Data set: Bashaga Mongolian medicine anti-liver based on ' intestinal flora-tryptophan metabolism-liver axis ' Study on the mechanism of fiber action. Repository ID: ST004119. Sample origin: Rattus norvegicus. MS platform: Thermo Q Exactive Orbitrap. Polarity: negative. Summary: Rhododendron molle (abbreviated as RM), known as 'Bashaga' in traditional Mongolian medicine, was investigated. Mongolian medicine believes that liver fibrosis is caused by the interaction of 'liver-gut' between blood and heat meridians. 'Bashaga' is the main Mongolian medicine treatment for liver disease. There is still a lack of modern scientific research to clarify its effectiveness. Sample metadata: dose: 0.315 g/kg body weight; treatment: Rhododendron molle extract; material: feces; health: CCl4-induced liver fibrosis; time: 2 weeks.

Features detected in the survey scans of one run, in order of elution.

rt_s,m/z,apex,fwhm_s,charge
327,377.2330,2.7e5,15,-
327,600.3204,1.3e5,11,-
327,457.2574,9.8e4,19,-
327,535.3281,8.6e4,11,-
327,508.2907,8.3e4,11,-
327,509.2566,6.1e4,19,-
329,391.1794,5.4e5,17,1
329,445.2953,5.0e5,21,1
329,503.2316,4.3e5,9,-
329,360.1929,4.3e5,9,-
329,190.9275,3.9e5,50,-
329,527.1863,3.9e5,23,-
329,349.2014,2.8e5,13,-
329,438.2396,2.7e5,8,-
329,464.3090,2.7e5,28,-
329,112.9842,2.6e5,129,-
329,433.2950,2.3e5,11,-
329,102.9473,2.1e5,15,-
329,423.2055,1.8e5,13,-
329,259.1911,1.8e5,9,-
329,900.4919,1.4e5,21,-
329,409.2052,1.4e5,11,-
329,531.2963,1.3e5,30,-
329,475.3430,1.3e5,21,-
329,571.1954,1.3e5,13,-
329,539.2682,1.3e5,23,-
329,477.3578,1.2e5,19,-
329,146.9600,1.2e5,88,-
329,587.3251,1.1e5,23,-
329,383.2071,1.1e5,9,-
329,504.3044,1.1e5,6,-
329,468.2596,9.9e4,11,-
329,395.2433,9.7e4,27,-
329,463.3423,9.1e4,19,-
329,413.1631,8.9e4,9,-
329,541.2109,8.6e4,11,-
329,505.2645,8.5e4,11,-
329,797.5561,8.2e4,13,-
329,361.2049,7.9e4,15,-
329,507.3677,7.9e4,11,-
329,863.6029,7.8e4,9,-
329,469.2599,7.7e4,17,-
329,582.2112,6.6e4,9,-
329,144.9420,5.2e4,17,-
329,537.3064,4.5e4,9,-
331,135.9697,4.8e5,36,-
331,174.9550,4.6e5,84,-
331,480.2708,4.3e5,17,1
331,659.3174,4.1e5,15,-
331,580.1969,3.7e5,27,1
331,471.2621,3.5e5,8,-
331,191.9453,2.7e5,17,-
331,417.2761,2.3e5,11,-
331,554.1230,2.3e5,27,-
331,224.9081,2.2e5,15,-
331,495.2962,1.8e5,8,-
331,207.9178,1.5e5,35,-
331,163.9276,1.5e5,11,-
331,526.3029,1.5e5,13,-
331,129.9744,1.3e5,17,-
331,180.9178,1.3e5,11,-
331,197.8889,1.3e5,13,-
331,517.1569,1.2e5,9,-
331,525.3402,1.2e5,13,-
331,153.8988,1.2e5,13,-
331,622.1917,1.1e5,11,-
331,433.2228,1.1e5,15,-
331,383.2429,9.7e4,32,-
331,508.3353,9.4e4,11,-
331,552.2018,8.4e4,9,-
331,180.8986,7.7e4,9,-
331,328.0517,6.4e4,11,-
333,519.3320,4.9e5,19,-
333,481.2922,3.4e5,13,-
333,335.2225,1.0e5,8,-
333,540.2196,9.8e4,21,-
336,459.3106,5.3e5,11,-
336,453.2623,5.3e5,45,-
336,479.3007,4.1e5,13,-
336,511.3264,3.9e5,15,-
336,469.2953,3.9e5,11,-
336,509.3118,3.8e5,10,-
336,979.5567,2.9e5,13,-
336,187.9408,2.6e5,10,-
336,719.4124,2.6e5,21,-
336,457.2803,2.4e5,10,-
336,605.2030,2.4e5,25,-
336,439.1798,2.2e5,23,-
336,655.4408,2.0e5,21,-
336,529.2833,1.9e5,51,-
336,421.1889,1.9e5,13,-
336,391.2131,1.6e5,21,-
336,557.3685,9.4e4,47,-
336,657.4571,8.6e4,38,-
338,495.3322,5.7e5,19,1
338,551.2680,5.5e5,10,-
338,481.3284,5.4e5,8,-
338,121.0280,5.2e5,12,-
338,437.5351,5.1e5,8,-
338,160.0238,4.8e5,10,-
338,461.3262,4.5e5,13,-
338,535.2193,4.5e5,12,1
338,483.2736,4.4e5,10,-
338,513.2878,4.3e5,10,-
338,493.2938,4.1e5,19,-
338,491.3377,4.1e5,53,1
338,521.3113,4.0e5,10,-
338,578.2179,4.0e5,17,-
338,280.1239,3.8e5,10,-
338,523.2725,3.2e5,17,-
338,410.2304,2.7e5,15,-
338,525.2882,2.6e5,23,-
338,439.2711,2.0e5,13,-
338,841.6183,1.9e5,10,-
338,103.3319,1.9e5,8,-
338,371.1496,1.8e5,8,-
338,465.2856,1.8e5,15,-
338,339.1995,1.7e5,15,-
338,455.2796,1.0e5,32,-
338,311.1686,1.0e5,10,-
338,397.2590,9.3e4,58,-
340,867.5278,5.5e5,10,1
340,475.2467,5.4e5,8,-
340,427.2614,5.3e5,8,-
340,527.2594,4.9e5,10,-
340,435.3220,4.4e5,10,-
340,478.2926,3.5e5,10,-
340,585.4001,3.2e5,10,-
340,401.1996,3.0e5,10,-
340,873.5462,3.0e5,8,-
340,865.6177,2.9e5,8,1
340,417.1949,2.9e5,6,-
340,231.9308,2.6e5,10,-
340,555.2982,2.1e5,19,-
340,543.2987,2.0e5,19,-
340,103.3337,1.9e5,8,-
340,948.4652,1.6e5,12,-
340,401.0872,1.6e5,21,-
340,557.3142,1.6e5,10,-
340,527.3036,1.4e5,32,-
340,409.1712,1.1e5,10,-
340,483.3322,9.3e4,19,-
342,505.3530,4.7e5,15,1
342,951.4887,4.1e5,12,1
342,397.1685,3.2e5,13,-
342,579.2217,3.1e5,12,-
342,475.2679,2.7e5,23,-
342,881.5051,2.3e5,13,-
342,541.2829,2.1e5,21,-
342,523.3637,2.0e5,12,-
342,511.3090,1.9e5,19,-
342,513.3421,1.9e5,10,-
344,448.3058,5.8e5,8,-
344,476.2622,4.9e5,17,-
344,554.2043,4.2e5,23,-
344,449.2910,3.2e5,17,-
344,423.3228,3.0e5,8,-
344,544.1766,2.2e5,11,-
344,470.2758,1.5e5,23,-
344,535.2727,1.4e5,21,-
346,269.1756,7.5e4,13,-
348,631.3259,4.1e5,8,-
348,680.3269,3.4e5,8,-
348,731.4944,1.9e5,6,-
348,877.6163,1.8e5,17,-
348,649.2678,1.8e5,9,-
348,459.1791,1.5e5,9,-
348,633.2727,1.4e5,9,-
348,355.2487,1.1e5,13,-
348,451.3062,8.0e4,13,-
350,491.2097,4.4e5,9,-
350,533.3473,3.9e5,9,-
350,403.2484,3.6e5,13,-
350,162.0185,1.4e5,26,-
350,571.1960,1.4e5,8,-
350,558.3646,1.3e5,9,-
350,280.6259,1.1e5,47,-
350,161.8745,9.8e4,15,-
350,158.8455,8.9e4,17,-
350,226.8004,7.6e4,28,-
350,443.2797,7.2e4,17,-
350,166.8320,3.8e4,32,-
352,287.2225,5.4e5,9,-
352,349.2147,4.4e5,9,-
352,615.3532,4.1e5,11,-
352,504.3283,1.6e5,9,-
352,445.3279,1.6e5,6,-
352,407.2102,1.5e5,15,-
352,549.2523,1.3e5,17,-
352,487.1736,1.0e5,15,-
354,511.3856,1.2e5,9,-
354,309.2069,1.2e5,21,-
354,495.3689,1.1e5,41,-
354,458.2991,7.5e4,17,-
354,553.3744,5.4e4,17,-
357,584.2836,2.6e5,11,1
357,889.5814,2.5e5,6,-
357,365.2329,2.5e5,9,-
357,512.2973,2.3e5,6,-
357,377.2329,1.7e5,13,-
357,679.2156,1.4e5,11,-
357,535.3638,1.2e5,22,-
357,645.2358,1.1e5,6,-
357,335.2223,1.1e5,13,-
357,137.0231,1.0e5,19,-
357,402.2839,9.5e4,6,-
357,562.3015,9.4e4,6,-
357,878.6210,9.2e4,13,-
357,477.2853,8.3e4,13,-
357,386.2909,7.4e4,15,-
357,363.2175,7.1e4,11,-
357,441.2853,5.9e4,15,-
359,221.1540,5.7e5,9,-
359,425.2461,4.9e5,9,1
359,474.2468,4.6e5,9,1
359,436.3063,3.0e5,6,-
359,463.3424,2.8e5,32,1
359,875.6033,2.4e5,6,-
359,550.1108,2.3e5,9,-
359,552.1885,2.3e5,15,-
359,569.1795,1.9e5,11,1
359,327.2173,1.9e5,11,-
359,361.1632,1.8e5,9,-
359,513.3428,1.8e5,17,1
359,617.3425,1.8e5,9,-
359,279.1598,1.7e5,11,-
359,578.1815,1.6e5,9,-
359,552.1074,1.6e5,11,-
359,356.1712,1.5e5,9,-
359,531.3315,1.5e5,13,-
359,542.1604,1.4e5,17,1
359,447.2277,1.4e5,9,-
359,485.3088,1.3e5,9,-
359,519.2268,1.2e5,15,-
359,519.2779,9.2e4,9,-
359,541.3180,8.8e4,13,-
359,379.2487,8.6e4,17,-
359,229.1440,7.6e4,17,-
359,393.1004,7.0e4,9,-
359,620.1763,7.0e4,9,-
359,507.2957,5.6e4,15,-
359,451.2159,5.4e4,13,-
361,453.2622,3.5e5,26,-
361,471.2416,1.5e5,13,-
361,511.2726,1.0e5,17,-
361,631.2563,8.2e4,11,-
361,508.3354,7.1e4,22,-
361,349.2019,7.0e4,19,-
361,406.2677,6.6e4,11,-
361,446.2987,5.9e4,17,-
361,379.2147,5.0e4,22,-
361,216.8833,4.6e4,15,-
361,176.0342,4.5e4,76,-
363,149.9119,2.2e5,17,-
363,349.2380,1.3e5,11,-
363,425.2001,8.0e4,13,-
363,320.8861,4.9e4,19,-
365,387.2538,4.5e5,11,1
365,476.3373,2.5e5,9,1
365,665.2365,1.5e5,13,-
365,553.2832,1.5e5,13,-
365,193.9097,1.4e5,17,-
365,643.3223,1.2e5,13,-
365,443.2467,8.9e4,9,-
365,259.1911,6.0e4,13,-
365,180.8985,4.8e4,13,-
365,533.3109,4.8e4,26,-
365,319.1912,4.3e4,13,-
365,158.9774,4.1e4,24,-
365,529.3173,4.1e4,43,-
367,419.2913,5.3e5,9,1
367,497.3481,5.0e5,22,1
367,401.2805,4.8e5,9,-
367,363.2536,3.8e5,9,-
367,455.2674,3.7e5,9,-
367,426.9671,2.8e5,9,-
367,490.3525,1.8e5,9,-
367,748.3865,1.7e5,9,-
367,469.2952,1.6e5,11,-
367,638.2175,1.5e5,19,-
367,166.8906,1.4e5,19,-
367,359.2256,9.3e4,11,-
367,454.2657,8.0e4,28,-
367,383.2421,7.4e4,22,-
367,325.1654,7.4e4,9,-
367,225.1490,6.4e4,67,-
367,653.4259,3.6e4,17,-
367,421.2252,3.2e4,30,-
369,537.2148,5.8e5,9,1
369,476.2627,3.6e5,13,1
369,571.1956,2.7e5,13,-
369,883.5003,2.1e5,13,-
369,559.1965,2.0e5,17,-
369,163.9276,2.0e5,15,-
369,277.1804,1.8e5,9,-
369,554.2047,1.7e5,13,-
369,139.8715,1.6e5,47,-
369,475.2467,1.3e5,15,-
369,361.2052,1.3e5,19,-
369,224.8028,1.3e5,34,-
369,149.9933,1.2e5,73,-
369,637.1390,1.1e5,15,-
369,207.1381,9.9e4,13,-
369,454.2810,9.1e4,6,-
369,463.3256,8.5e4,9,-
369,281.1757,8.0e4,11,-
369,391.2132,7.5e4,13,-
369,207.9304,6.8e4,41,-
369,341.1603,3.5e4,13,-
372,495.3325,4.8e5,17,1
372,461.3270,4.3e5,34,-
372,191.8541,3.3e5,47,-
372,500.3333,2.7e5,15,-
372,372.1662,2.7e5,9,-
372,208.9355,1.2e5,28,-
372,448.3144,1.2e5,19,-
372,171.0189,1.2e5,84,-
372,502.3530,1.1e5,13,-
372,377.1578,1.0e5,7,-
372,279.7963,7.3e4,49,-
372,499.3253,5.1e4,15,-
372,514.3371,5.1e4,9,-
374,164.8350,3.5e5,77,-
374,145.8609,2.5e5,51,-
374,521.2418,2.3e5,15,1
374,201.8012,2.1e5,80,-
374,449.2431,1.7e5,15,-
374,671.3479,1.7e5,11,-
374,391.3193,1.7e5,13,-
374,351.1844,1.7e5,22,-
374,549.2881,1.6e5,13,1
374,513.2883,1.4e5,11,-
374,500.2963,1.2e5,11,-
374,867.5273,1.2e5,11,-
374,158.8455,1.1e5,13,-
374,401.1995,1.0e5,19,-
374,193.0860,9.1e4,84,-
374,357.2641,7.4e4,13,-
374,546.1726,6.6e4,11,-
376,837.4946,5.8e5,9,1
376,539.3037,5.3e5,11,1
376,558.3038,4.7e5,9,1
376,552.1265,4.3e5,13,1
376,541.3144,3.6e5,9,1
376,508.1995,3.6e5,15,1
376,544.1763,3.0e5,13,-
376,879.6332,2.9e5,9,1
376,527.2594,2.9e5,11,1
376,841.6177,2.8e5,13,1
376,483.2732,2.7e5,43,-
376,539.2158,2.3e5,17,1
376,481.1806,2.2e5,13,-
376,185.8646,2.1e5,47,-
376,518.1456,2.1e5,13,-
376,153.8987,2.0e5,17,-
376,873.5470,1.9e5,7,-
376,836.4880,1.9e5,7,-
376,391.4909,1.8e5,13,-
376,345.2099,1.8e5,9,-
376,598.1911,1.7e5,9,-
376,517.1553,1.6e5,9,-
376,544.2500,1.6e5,15,-
376,532.2130,1.6e5,9,-
376,900.4912,1.6e5,13,1
376,545.3140,1.4e5,22,-
376,556.1202,1.3e5,13,-
376,563.2668,1.2e5,11,-
376,519.1513,1.2e5,9,-
376,371.1530,1.1e5,9,-
376,573.1958,1.1e5,11,-
376,253.1442,1.0e5,24,-
376,667.4760,9.6e4,11,-
376,556.2059,9.6e4,11,-
376,492.2346,9.3e4,11,-
376,708.4883,8.8e4,11,-
376,653.2366,8.0e4,9,-
376,198.8076,8.0e4,26,-
376,155.8958,8.0e4,19,-
376,199.8859,7.8e4,17,-
376,105.9590,4.2e4,49,-
376,159.8856,3.6e4,19,-
378,417.2280,4.1e5,11,1
378,464.2759,3.6e5,9,1
378,287.2225,3.4e5,9,-
378,516.1497,2.9e5,13,-
378,407.2798,2.3e5,11,-
378,243.1960,1.8e5,9,-
378,555.3302,1.5e5,11,-
378,391.1618,1.4e5,11,-
378,480.2233,1.3e5,11,-
378,453.2857,1.2e5,6,-
378,499.2728,1.0e5,13,-
378,489.2143,9.9e4,15,-
378,404.2470,7.9e4,6,-
378,111.0186,3.7e4,22,-
380,496.3023,4.1e5,11,-
380,531.2989,2.2e5,15,-
380,211.1332,9.8e4,26,-
380,433.3076,9.6e4,6,-
380,229.1802,5.6e4,11,-
